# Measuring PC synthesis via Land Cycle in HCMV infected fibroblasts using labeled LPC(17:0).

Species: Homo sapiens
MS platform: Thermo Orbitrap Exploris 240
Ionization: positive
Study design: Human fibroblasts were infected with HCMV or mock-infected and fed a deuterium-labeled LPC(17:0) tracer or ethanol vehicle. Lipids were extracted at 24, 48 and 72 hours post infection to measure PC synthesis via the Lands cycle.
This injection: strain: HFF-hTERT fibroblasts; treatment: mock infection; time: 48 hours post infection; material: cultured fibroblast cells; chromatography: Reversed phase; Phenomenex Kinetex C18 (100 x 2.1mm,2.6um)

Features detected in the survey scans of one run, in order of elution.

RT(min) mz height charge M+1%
21.99 628.8597 5.1e4 - -
21.99 764.8343 4.9e4 - -
22.10 760.5861 2.5e5 - -
22.10 513.8429 9.8e4 - -
22.20 786.6019 1.2e5 - -
22.20 746.5703 8.1e4 - -
22.22 513.8429 7.3e4 - -
22.31 760.5859 2.7e5 1 54
22.31 786.6018 1.3e5 1 51
22.31 732.5546 1.2e5 - -
22.31 758.5702 1.1e5 1 52
22.31 765.6171 9.4e4 1 43
22.31 779.6329 8.3e4 - -
22.31 774.6014 7.7e4 1 58
22.31 772.5860 7.4e4 - -
22.31 747.5734 6.5e4 1 47
22.31 788.6161 6.4e4 1 62
22.31 734.5697 6.0e4 1 45
22.47 746.5701 1.5e5 - -
22.47 772.5856 1.0e5 - -
22.47 703.5756 5.7e4 - -
22.50 760.5858 3.2e5 1 48
22.50 732.5543 1.4e5 1 52
22.50 786.6016 1.4e5 1 57
22.50 765.6171 1.1e5 1 43
22.50 779.6329 8.8e4 1 59
22.50 774.6011 8.6e4 - -
22.50 744.5547 7.3e4 - -
22.50 747.5735 7.3e4 - -
22.50 759.5737 5.8e4 - -
22.50 773.5894 5.5e4 - -
22.55 760.5859 3.7e5 1 43
22.55 732.5546 2.2e5 1 39
22.55 786.6014 1.7e5 1 52
22.55 758.5703 1.4e5 1 57
22.55 765.6171 1.3e5 - -
22.55 779.6330 1.1e5 - -
22.55 772.5857 1.1e5 - -
22.55 774.6015 1.0e5 - -
22.55 747.5735 9.1e4 - -
22.55 744.5547 7.9e4 1 58
22.55 703.5757 7.9e4 - -
22.55 788.6161 7.4e4 - -
22.55 751.6017 6.8e4 - -
22.55 706.5387 6.4e4 - -
22.55 718.5382 5.8e4 - -
22.55 341.3051 5.4e4 - -
22.55 730.5391 5.2e4 - -
22.84 918.3302 6.0e4 - -
22.85 513.8430 8.4e4 - -
23.40 350.8925 1.0e5 - -
23.54 418.8800 5.4e4 - -
23.61 282.9050 9.8e4 - -
23.61 214.9176 7.6e4 - -
26.40 760.5856 7.9e4 - -
26.40 397.3315 6.8e4 - -
26.40 369.2999 5.7e4 - -
26.48 274.2740 9.9e4 1 21
26.50 484.2691 2.1e5 1 35
26.54 489.2247 1.7e5 - -
26.54 295.1903 6.5e4 - -
26.55 209.1172 1.7e5 - -
26.55 760.5851 1.3e5 - -
26.55 277.1798 8.4e4 - -
26.55 746.5680 6.4e4 - -
26.55 587.3662 5.2e4 2 56
26.55 732.5498 5.1e4 - -
26.57 251.1642 5.9e4 - -
26.59 309.2060 8.7e4 1 23
26.59 221.1172 8.6e4 - -
26.59 980.5942 5.3e4 - -
26.59 302.3053 5.0e4 - -
26.60 448.2693 7.2e4 1 41
26.60 464.2642 6.8e4 1 25
26.60 720.4109 6.3e4 1 57
26.61 423.2139 1.9e5 1 35
26.61 502.3526 1.1e5 - -
26.61 704.5157 7.1e4 1 40
26.62 358.2013 4.9e5 - -
26.62 418.2589 3.4e5 1 26
26.62 660.4893 9.8e4 - -
26.62 892.5416 5.4e4 1 55
26.63 478.3163 2.9e5 - -
26.63 483.2716 1.6e5 - -
26.63 558.4211 5.8e4 - -
26.63 357.1471 5.8e4 - -
26.64 453.2248 6.4e4 - -
26.65 223.0637 7.2e4 - -
26.65 760.4633 6.5e4 - -
26.65 514.3948 4.8e4 - -
26.66 616.4630 1.5e5 1 33
26.66 562.4101 7.6e4 - -
26.66 804.4887 7.3e4 1 42
26.66 573.3584 7.1e4 - -
26.66 550.3526 7.0e4 - -
26.66 371.1628 7.0e4 - -
26.66 716.4368 6.8e4 - -
26.66 848.5158 6.6e4 - -
26.66 385.1785 5.4e4 - -
26.66 617.3844 5.3e4 2 75
